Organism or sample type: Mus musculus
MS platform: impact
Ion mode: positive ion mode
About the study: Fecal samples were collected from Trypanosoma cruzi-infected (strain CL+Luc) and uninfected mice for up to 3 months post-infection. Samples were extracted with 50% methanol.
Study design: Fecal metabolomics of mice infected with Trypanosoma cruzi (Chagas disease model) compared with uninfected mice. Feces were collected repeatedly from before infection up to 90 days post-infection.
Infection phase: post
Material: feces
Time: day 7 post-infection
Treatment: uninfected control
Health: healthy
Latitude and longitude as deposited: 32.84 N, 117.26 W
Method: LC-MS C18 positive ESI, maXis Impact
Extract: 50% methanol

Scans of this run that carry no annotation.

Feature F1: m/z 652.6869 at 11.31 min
117.0963 5
144.0835 4
175.1382 5
226.9545 6
377.2156 4
391.2299 6
395.2522 5
403.2525 4
409.2714 5
417.2672 4
419.2637 4
446.2929 6
453.2944 6
468.2974 4
475.3093 4
490.3201 7
490.8213 4
496.3306 6
497.3247 5
504.3262 5
504.8303 4
511.3392 4
533.8615 4
548.3586 5
562.3763 5
577.3777 4
584.3988 5
584.8875 4
628.4281 4
649.1857 7
649.4211 8
649.6751 4
652.6879 100

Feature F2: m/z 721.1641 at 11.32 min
99.0861 2
117.0966 4
157.1271 3
175.1376 4
373.2428 3
375.2381 2
380.2505 3
389.2521 4
402.2635 4
409.2708 4
431.2831 5
431.7860 2
433.2803 4
438.2910 5
447.2959 5
460.3046 5
460.8014 3
467.3140 5
489.3256 6
489.8301 2
491.3210 3
496.3325 4
505.3367 4
518.3475 4
518.8434 2
525.3557 3
547.3665 3
549.3632 2
554.3743 3
563.3793 4
607.4066 3
621.4178 4
665.4462 4
679.4598 5
721.1638 100

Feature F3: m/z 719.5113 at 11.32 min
99.0864 44
115.0807 41
117.0966 100
157.1092 43
157.1275 59
175.1379 88
233.1800 54
373.2401 45
375.2392 64
380.2487 59
389.2539 69
402.2638 85
409.2709 94
431.2825 86
433.2784 87
438.2901 97
447.2964 96
460.3004 93
460.8073 43
467.3145 95
489.3255 83
491.3223 77
496.3355 61
505.3366 81
518.3485 79
525.3557 59
547.3675 54
549.3622 58
563.3790 72
576.3868 45
607.4055 64
621.4173 82
665.4465 68
679.4594 87
717.4901 58
717.9950 46

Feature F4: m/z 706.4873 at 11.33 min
87.0501 3
115.0798 3
117.0961 6
175.1382 5
186.1291 4
233.1789 3
313.2030 3
351.2290 4
380.2504 6
380.7502 3
389.2539 6
409.2712 7
409.7715 3
438.2926 10
438.7936 5
447.2956 8
467.3110 10
467.8149 5
496.3332 8
496.8358 4
505.3353 7
525.3539 6
525.8557 4
554.3746 6
554.8808 3
563.3791 6
621.4184 8
679.4635 8
680.4642 3
686.8066 6
687.1396 7
687.4733 4
702.9754 3
703.2304 4
703.4766 4
706.4886 100

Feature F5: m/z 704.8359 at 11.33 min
87.0508 29
117.0968 50
157.1275 28
175.1379 47
186.1292 29
226.9561 28
233.1793 31
313.2036 23
371.2435 25
380.2505 55
389.2521 53
409.2709 55
409.7731 28
438.2905 58
438.7916 39
447.2943 77
467.3125 60
467.8144 33
496.3333 51
505.3382 66
525.3539 42
554.3734 32
563.3803 52
621.4186 58
622.4216 25
679.4627 73
680.4643 35
686.8058 30
687.1448 31
687.4750 24
701.4817 63
701.8150 100
702.1485 58
702.4852 35
702.9770 26
703.2313 61

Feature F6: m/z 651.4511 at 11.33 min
117.0966 30
133.0918 24
388.2425 24
417.7696 25
424.2779 27
432.2748 23
438.2953 29
446.2899 47
453.2943 27
482.3150 34
490.3127 28
496.3297 26
497.3271 29
504.3289 32
519.3425 39
526.3481 28
526.8505 24
533.3551 29
533.8587 30
562.3821 30
563.3717 25
569.8889 24
648.4445 67
648.6760 29
648.9330 43
649.1884 61
649.4257 52
651.4473 100

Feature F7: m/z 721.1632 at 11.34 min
99.0851 3
117.0964 5
157.1270 2
175.1375 2
373.2425 2
375.2377 3
380.2504 3
389.2544 3
402.2617 4
409.2692 4
431.2822 5
431.7839 3
433.2800 5
438.2909 4
438.7955 2
447.2942 5
460.3042 5
460.8056 3
467.3126 4
467.8140 2
489.3251 5
491.3226 3
496.3331 4
496.8346 2
505.3366 4
518.3472 3
518.8459 3
525.3546 3
547.3662 2
549.3619 3
563.3774 4
607.4044 3
621.4194 4
665.4464 4
679.4610 4
721.1628 100

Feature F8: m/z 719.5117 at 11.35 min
99.0856 36
115.0814 38
117.0962 100
157.1271 57
175.1371 86
373.2420 37
375.2379 59
380.2501 60
389.2540 68
402.2650 59
409.2703 72
431.2830 92
431.7861 39
433.2815 74
438.2929 58
438.7935 39
447.2941 96
460.3018 69
460.8042 34
467.3121 58
489.3237 69
489.8264 37
491.3216 60
496.3316 74
505.3378 60
518.3422 44
547.3665 36
549.3651 61
563.3787 63
607.4063 55
621.4197 65
665.4465 65
679.4590 71
717.4883 35
717.7375 45
717.9835 34

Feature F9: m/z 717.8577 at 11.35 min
99.0855 38
117.0964 100
157.1273 40
175.1373 55
186.1298 44
373.2444 53
375.2381 53
380.2483 43
389.2563 70
402.2625 82
402.7645 40
409.2707 64
431.2837 84
433.2792 68
438.2905 90
438.7915 46
447.2956 82
460.3057 83
460.8071 52
467.3120 78
467.8123 45
489.3247 83
489.8259 45
491.3213 54
496.3335 69
505.3377 57
518.3461 75
525.3533 60
547.3646 59
549.3636 48
554.3743 37
563.3798 51
607.4053 40
621.4191 69
665.4487 60
679.4613 58

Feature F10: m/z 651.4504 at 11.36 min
99.0862 37
133.0900 58
391.2330 32
403.2499 49
439.2870 48
446.2872 38
453.2989 41
467.3145 40
468.3046 58
475.3058 37
482.3156 50
483.3047 32
496.3289 46
496.8421 33
497.3244 49
504.3316 40
505.3317 34
511.3477 34
519.3338 46
533.3518 46
584.3909 50
621.4124 31
627.4196 34
648.1060 34
648.4323 95
649.1848 37
649.4350 75
651.4426 100

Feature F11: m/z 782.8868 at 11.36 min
87.0503 41
99.0865 40
108.0919 38
117.0959 100
157.1269 44
175.1373 82
233.1790 43
380.2541 45
389.2550 37
391.2349 38
409.2710 56
410.2609 46
438.2900 61
439.7844 42
447.2954 57
467.3092 49
468.2972 47
496.3321 55
497.3194 69
497.8225 37
505.3378 44
525.3558 41
526.3437 59
555.3663 77
563.3731 41
584.3880 48
584.8893 39
613.4124 37
621.4191 47
623.4038 44
679.4653 52
681.4459 37
709.4695 39
737.5034 55
739.4905 46
779.5282 57

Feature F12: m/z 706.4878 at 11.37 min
99.0859 2
117.0964 5
157.1085 2
175.1376 4
186.1284 3
233.1796 3
313.2017 3
351.2286 2
371.2445 3
380.2501 5
380.7526 2
389.2544 7
409.2707 8
409.7712 2
429.2845 2
438.2911 8
438.7936 3
447.2953 7
448.2989 2
467.3116 9
467.8134 4
496.3341 6
496.8353 4
505.3366 6
506.3418 2
525.3539 6
525.8572 3
554.3749 4
554.8741 2
563.3780 5
583.3973 2
621.4203 7
622.4236 2
679.4632 8
680.4669 3
706.4878 100

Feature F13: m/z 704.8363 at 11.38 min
117.0963 77
157.1105 32
157.1253 31
175.1378 49
186.1282 46
233.1792 44
313.2027 36
331.2119 38
351.2299 38
371.2449 35
380.2495 58
389.2549 78
409.2703 80
409.7714 49
438.2905 94
438.7930 49
447.2955 99
448.2997 29
467.3108 90
467.8148 39
496.3314 82
496.8364 42
505.3373 87
506.3411 27
525.3513 64
525.8557 33
554.3737 42
563.3774 80
583.3953 29
621.4205 92
622.4249 31
679.4624 100
680.4680 42
701.8192 37
702.9829 32
703.2280 40

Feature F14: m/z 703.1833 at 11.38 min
87.0503 21
117.0960 57
157.1100 21
175.1379 42
186.1285 29
233.1789 29
313.2029 26
331.2118 28
351.2293 25
371.2434 29
380.2503 51
380.7524 26
389.2550 65
409.2695 77
409.7726 33
438.2913 100
438.7929 39
447.2950 86
467.3123 91
467.8133 43
496.3326 71
496.8362 39
505.3371 70
525.3533 61
525.8546 34
554.3763 38
563.3762 65
583.3989 24
621.4199 59
622.4253 23
679.4618 78
680.4642 33
699.9697 27
700.2213 54
700.4711 38
701.4762 22

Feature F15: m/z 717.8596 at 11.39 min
117.0967 82
157.1266 41
175.1375 50
186.1291 53
233.1795 45
373.2416 59
375.2393 50
380.2495 50
389.2523 73
402.2610 67
409.2714 84
409.7721 35
431.2827 78
433.2790 73
438.2921 84
438.7930 37
447.2960 86
460.3049 100
460.8062 51
467.3127 66
489.3242 76
489.8233 38
491.3201 68
496.3356 84
505.3368 52
518.3475 77
518.8486 39
525.3527 43
547.3664 47
549.3649 45
554.3763 51
563.3793 73
607.4026 55
621.4228 80
665.4469 58
679.4610 89

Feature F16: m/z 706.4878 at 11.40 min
117.0963 4
157.1087 2
175.1378 4
186.1288 3
233.1787 2
313.2023 3
331.2134 2
351.2287 3
371.2443 3
380.2503 5
380.7519 2
389.2537 6
409.2704 7
409.7721 3
438.2907 8
438.7935 4
447.2954 7
448.2993 2
467.3126 8
467.8135 3
496.3341 7
496.8343 4
505.3369 6
506.3407 2
525.3544 5
525.8549 3
554.3770 3
554.8772 2
563.3794 5
564.3815 2
583.3940 2
621.4200 6
622.4269 2
679.4617 7
680.4663 3
706.4880 100

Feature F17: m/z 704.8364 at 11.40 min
99.0860 25
117.0960 64
157.1256 29
175.1386 52
186.1291 42
215.1495 26
233.1788 32
313.2025 31
331.2130 27
351.2295 31
380.2503 63
380.7514 26
389.2537 79
409.2706 69
409.7734 39
438.2926 84
438.7927 40
447.2961 100
448.2991 25
467.3129 87
467.8139 44
496.3333 65
496.8338 34
505.3371 72
525.3546 53
525.8578 33
554.3743 39
554.8751 24
563.3787 76
583.3965 31
612.4158 23
621.4202 83
622.4220 29
679.4604 85
680.4620 30
703.2280 24

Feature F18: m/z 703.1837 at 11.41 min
117.0961 51
157.1092 27
175.1376 45
186.1297 27
233.1783 27
313.2024 31
331.2123 28
351.2284 31
371.2428 29
380.2499 56
389.2550 78
409.2704 100
409.7719 38
429.2837 22
438.2906 99
438.7940 41
447.2964 95
448.3013 22
467.3127 92
467.8130 38
496.3337 75
496.8333 45
505.3371 78
525.3527 60
525.8557 36
554.3759 45
563.3780 66
583.3948 32
621.4194 84
622.4262 30
679.4632 88
680.4651 30
699.9697 40
700.2219 50
700.4731 51
700.7214 30

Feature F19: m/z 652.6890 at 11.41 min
99.0853 4
117.0948 3
133.0894 4
175.1371 4
226.9545 3
342.2252 4
380.2526 4
389.2526 5
409.2654 3
431.2839 4
438.2884 5
447.2883 3
460.3034 3
467.3120 7
467.8139 3
475.3084 4
482.3134 3
489.3242 4
496.3308 5
496.8468 3
504.3330 3
505.3204 4
518.3461 5
525.3492 7
534.3456 3
547.3681 4
621.4206 4
625.3875 3
649.4283 4
650.4290 3
652.6893 100

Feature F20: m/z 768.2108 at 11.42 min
87.0497 48
99.0859 46
115.0808 39
117.0970 100
157.1274 64
175.1367 60
226.9545 63
388.2471 43
405.2502 49
409.2744 53
417.2695 55
438.2908 48
446.2909 50
447.2959 53
463.2902 45
467.3102 49
467.8141 37
475.3124 64
482.3179 43
496.3364 50
504.3336 50
505.3434 53
533.3491 52
533.8546 40
562.3723 51
563.3782 56
621.4188 53
637.4186 43
679.4636 51
720.8297 49
721.1620 49
721.4965 43
737.5045 53
753.5000 47
764.5206 38
765.5215 43

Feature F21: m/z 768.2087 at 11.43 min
99.0859 62
117.0967 69
157.1254 49
175.1367 100
186.1286 48
226.9559 37
233.1795 42
389.2535 44
405.2494 52
409.2708 52
417.2650 42
438.2922 45
446.2867 61
447.2912 68
463.2923 45
467.3130 53
475.3074 53
496.3344 61
504.3307 48
505.3325 60
525.3527 36
525.8500 38
533.3555 34
562.3701 48
563.3737 37
591.3915 36
621.4188 69
637.4113 38
679.4577 48
695.4578 44
720.8354 40
721.1630 44
737.5027 55
753.4965 52
764.5160 39
765.1931 37

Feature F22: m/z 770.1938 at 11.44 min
99.0863 4
115.0812 4
117.0963 4
175.1363 5
226.9544 3
233.1777 4
380.2519 4
388.2460 3
389.2518 5
405.2482 3
409.2715 5
417.2653 5
438.2909 6
438.7921 4
446.2860 5
446.7897 4
447.2947 6
460.2983 3
467.3131 5
475.3067 8
482.3164 4
496.3343 4
504.3329 6
505.3353 5
525.3503 3
533.3491 5
562.3718 4
563.3749 4
621.4186 4
649.4327 3
679.4600 5
695.4557 4
721.1581 3
737.5013 5
753.4960 3
770.1949 100

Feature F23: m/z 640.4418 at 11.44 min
117.0954 53
133.0896 65
175.1370 59
226.9568 54
373.2369 46
424.2735 51
424.7694 53
432.2795 57
438.2927 47
447.2859 57
453.2974 100
460.3008 57
467.3147 63
468.3029 60
496.3258 59
511.3363 47
518.3375 52
519.3550 52
525.3531 59
526.3413 71
533.3483 53
554.3766 54
569.3774 77
599.3945 56
605.4122 57
609.3842 60
637.4173 60
637.9225 65
638.6704 50

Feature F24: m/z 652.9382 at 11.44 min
90.9819 5
117.0953 8
158.9703 5
380.2504 8
389.2503 8
409.2683 5
409.7710 5
438.2853 8
447.2907 8
460.3053 5
460.8030 5
467.3079 5
467.8200 5
489.3204 6
489.8346 6
496.3303 11
496.8363 5
505.3341 5
518.3472 9
525.3539 6
540.3592 9
554.3715 8
554.8793 6
569.8850 5
570.3657 5
583.3959 7
583.8992 6
585.3848 6
621.4175 6
625.3810 5
641.4235 6
649.4171 5
652.9392 100

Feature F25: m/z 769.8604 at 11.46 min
87.0497 2
99.0868 3
117.0967 5
157.1257 3
175.1370 3
380.2523 3
388.2470 4
389.2531 3
405.2464 3
409.2711 3
417.2688 3
438.2927 3
446.2897 5
447.2959 5
467.3134 3
475.3080 4
482.3184 2
496.3361 3
504.3314 5
504.8296 3
505.3365 3
525.3571 3
533.3500 4
533.8519 2
554.3754 3
562.3711 4
563.3771 3
621.4196 3
679.4602 3
706.4805 2
720.8229 2
721.1631 3
721.4984 2
737.4977 4
753.4956 3
769.8613 100

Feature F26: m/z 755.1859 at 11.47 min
99.0856 3
117.0960 5
157.1291 3
175.1385 4
366.2357 3
380.2498 3
389.2517 3
395.2549 4
409.2700 3
419.2623 3
424.2772 5
424.7755 3
438.2891 5
447.2966 4
453.2973 6
467.3095 4
482.3198 5
482.8192 3
496.3325 5
505.3365 3
511.3401 3
511.8396 3
525.3506 3
540.3574 4
540.8649 3
563.3779 3
569.3809 3
621.4218 5
651.4286 2
679.4584 3
706.1509 8
706.4830 7
706.8221 5
709.4665 3
737.5033 4
755.1856 100

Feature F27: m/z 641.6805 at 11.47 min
133.0905 3
313.1971 2
331.2113 3
389.2401 3
403.2539 3
409.2683 3
431.2817 4
438.2982 3
438.7899 3
447.2825 4
467.3148 5
467.8157 4
489.3299 3
496.3368 5
496.8268 3
505.3270 4
511.3391 4
518.3474 4
525.3481 3
525.8488 3
533.3519 3
540.3605 3
547.3692 3
621.4155 5
639.4063 4
641.6810 100

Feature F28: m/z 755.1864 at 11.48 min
99.0851 3
117.0969 5
157.1273 3
175.1374 4
186.1300 2
233.1772 2
361.2251 2
389.2509 4
395.2538 3
409.2687 5
419.2628 3
424.2769 5
438.2910 4
447.2960 4
453.2975 6
453.7997 3
467.3130 4
477.3074 3
482.3188 3
482.8187 3
496.3313 4
505.3391 4
511.3393 4
511.8421 3
525.3539 3
540.3597 4
563.3788 3
621.4203 3
679.4636 3
706.1561 7
706.4866 7
706.8242 4
707.1616 2
709.4723 3
737.5069 3
755.1873 100

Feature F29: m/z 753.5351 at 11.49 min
99.0865 49
117.0961 94
157.1273 57
175.1381 65
186.1306 51
380.2506 50
389.2555 48
395.2575 63
419.2649 83
424.2752 87
431.2852 43
438.2901 82
447.2932 61
453.2978 81
453.7980 48
467.3114 85
477.3047 61
482.3192 66
482.8211 52
496.3380 52
505.3371 63
511.3386 72
540.3620 47
563.3762 44
569.3808 57
593.3854 42
621.4214 55
651.4318 46
679.4617 80
706.1560 100
706.4861 97
706.8220 62
709.4714 64
737.5061 56
750.5140 50
751.0060 56

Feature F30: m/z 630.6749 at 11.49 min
90.9813 4
133.0910 3
158.9680 5
175.1393 3
226.9544 14
377.2166 3
380.2527 3
409.7798 4
417.2679 3
425.2598 3
438.2933 5
460.3055 3
467.3092 4
475.3067 3
489.3221 3
496.3255 4
496.8432 3
511.3392 3
518.3583 3
525.3528 4
548.3589 3
554.3857 3
595.3648 3
629.1055 5
630.6755 100

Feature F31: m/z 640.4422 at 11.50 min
87.0490 66
117.0951 53
157.1264 60
233.1808 57
349.1841 55
380.2455 54
389.2513 96
410.2754 54
425.2607 63
438.2871 100
460.3099 74
467.3173 46
482.3103 54
489.3270 70
496.8203 55
505.3351 77
519.3414 52
525.3453 72
534.3417 49
548.3541 49
554.3687 55
554.8688 61
555.3676 52
562.3613 63
563.3804 57
563.8585 57
592.8890 80
595.3685 45
605.4131 46
621.4196 62
637.4175 78
638.1740 48

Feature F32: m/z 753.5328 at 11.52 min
115.0806 47
117.0965 100
157.1267 64
175.1367 77
233.1783 74
361.2229 48
380.2504 57
389.2554 49
395.2534 60
409.2698 68
419.2635 57
424.2743 78
438.2892 65
447.2950 77
453.2961 81
460.3066 44
467.3102 76
477.3055 46
482.3145 66
496.3350 70
505.3347 66
511.3353 73
525.3520 57
535.3457 49
540.3568 54
593.3866 64
598.3996 48
621.4152 63
651.4287 57
679.4597 75
706.1503 92
706.4893 95
706.8242 68
709.4729 75
737.5007 92
750.5078 54

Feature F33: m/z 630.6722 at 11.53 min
90.9827 4
151.0919 2
157.1293 3
158.9701 7
175.1378 2
226.9555 12
342.2232 2
363.2032 2
380.2499 2
396.2462 3
402.2569 2
409.2630 2
409.7632 3
421.2350 2
425.2671 3
433.2775 3
438.2886 3
467.3080 3
496.8278 3
512.3279 2
518.3419 2
540.8649 2
547.8646 3
554.3733 2
570.3626 2
607.4124 2
621.4150 2
628.4127 2
630.6729 100

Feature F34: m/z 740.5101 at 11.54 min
117.0953 6
186.1291 3
233.1756 3
373.2382 3
380.2457 3
389.2541 4
402.2592 4
409.2655 4
431.2808 4
433.2782 3
438.2917 5
438.7955 3
447.2903 5
460.3046 6
467.3112 5
467.8118 2
489.3200 3
496.3302 4
505.3350 3
518.3427 3
525.3492 3
547.3610 2
549.3618 3
563.3731 3
583.3919 3
607.4010 3
621.4176 3
665.4390 3
679.4539 4
720.8242 3
721.1578 4
721.4897 2
723.4873 3
736.9929 2
737.5029 7
740.5078 100

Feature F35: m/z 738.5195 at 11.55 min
117.0955 100
157.1264 44
175.1374 66
233.1766 42
313.2024 54
375.2377 48
380.2489 40
389.2530 44
402.2582 48
431.2813 67
433.2799 52
438.2880 80
447.2924 84
460.2980 58
467.3062 65
467.8080 38
489.3242 66
491.3194 53
496.3342 48
496.8317 38
505.3334 57
518.3430 45
525.3539 47
563.3710 47
607.4031 39
621.4153 60
665.4421 51
679.4590 64
723.4822 52
735.4969 87
735.8301 77
735.9945 35
736.1713 39
736.4927 81
736.7372 77
736.9861 61

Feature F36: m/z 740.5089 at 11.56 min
117.0956 7
157.1249 3
175.1375 3
373.2394 3
375.2361 3
380.2495 3
389.2526 4
402.2618 5
409.2689 4
431.2834 4
433.2784 4
438.2896 5
438.7891 3
447.2950 5
460.3011 6
467.3109 4
489.3239 6
489.8242 3
491.3219 3
496.3296 4
496.8326 3
505.3368 3
518.3463 4
518.8510 2
525.8562 3
547.3636 3
549.3613 3
563.3747 3
607.4103 3
621.4161 3
679.4628 4
721.1610 3
723.4873 5
737.4980 7
738.5048 3
740.5081 100

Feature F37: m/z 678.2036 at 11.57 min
99.0862 4
117.0953 6
133.0919 4
157.1255 4
389.2427 5
410.2650 5
417.2600 5
431.2790 4
439.2740 5
468.2999 5
489.3157 5
496.3282 7
497.3230 4
505.3259 4
518.3409 4
519.3317 4
525.3526 6
548.3588 4
563.3618 4
565.3490 4
569.3812 4
583.3950 6
599.3920 4
606.3909 5
613.4030 4
642.4279 5
664.4382 4
674.9545 4
675.4418 5
675.9532 6
676.4619 4
678.2026 100

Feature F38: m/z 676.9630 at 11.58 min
117.0945 38
133.0907 35
157.1238 34
175.1369 39
186.1272 34
402.2588 35
409.2628 36
410.2600 39
425.2630 38
433.2711 35
439.2789 38
446.2879 40
447.2884 36
454.2833 34
467.3089 55
468.2951 38
496.3359 52
497.3207 55
504.3239 43
505.3364 51
518.3419 37
526.3445 52
547.3583 35
548.3554 38
583.3915 34
584.3852 35
674.4465 55
674.7007 52
674.9500 37
675.4462 80
676.9638 100

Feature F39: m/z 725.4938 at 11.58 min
87.0494 5
117.0957 7
157.1255 3
175.1361 6
186.1284 5
233.1776 3
351.2271 4
380.2498 5
389.2523 7
409.2692 7
409.7690 4
438.2902 12
438.7934 3
447.2927 8
467.3094 7
467.8102 5
496.3318 8
496.8327 6
505.3348 6
525.3525 5
525.8532 4
554.3704 4
563.3780 5
621.4150 7
679.4574 6
706.1492 26
706.4822 30
706.8228 18
707.1538 6
721.8292 7
721.9822 4
722.2303 4
722.4745 4
725.4954 100

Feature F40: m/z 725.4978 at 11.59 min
87.0486 5
115.0801 4
117.0961 11
175.1382 6
215.1506 4
313.2002 4
351.2283 4
371.2426 4
380.2476 7
389.2535 7
409.2686 10
409.7726 4
438.2921 9
438.7928 5
447.2946 11
467.3112 12
467.8138 4
496.3316 10
496.8297 6
505.3357 8
525.3549 8
554.3688 4
554.8720 4
563.3803 6
612.4087 4
621.4158 7
679.4602 8
706.1492 19
706.4854 18
706.8187 11
707.1541 7
721.8378 6
722.4912 4
725.4963 100
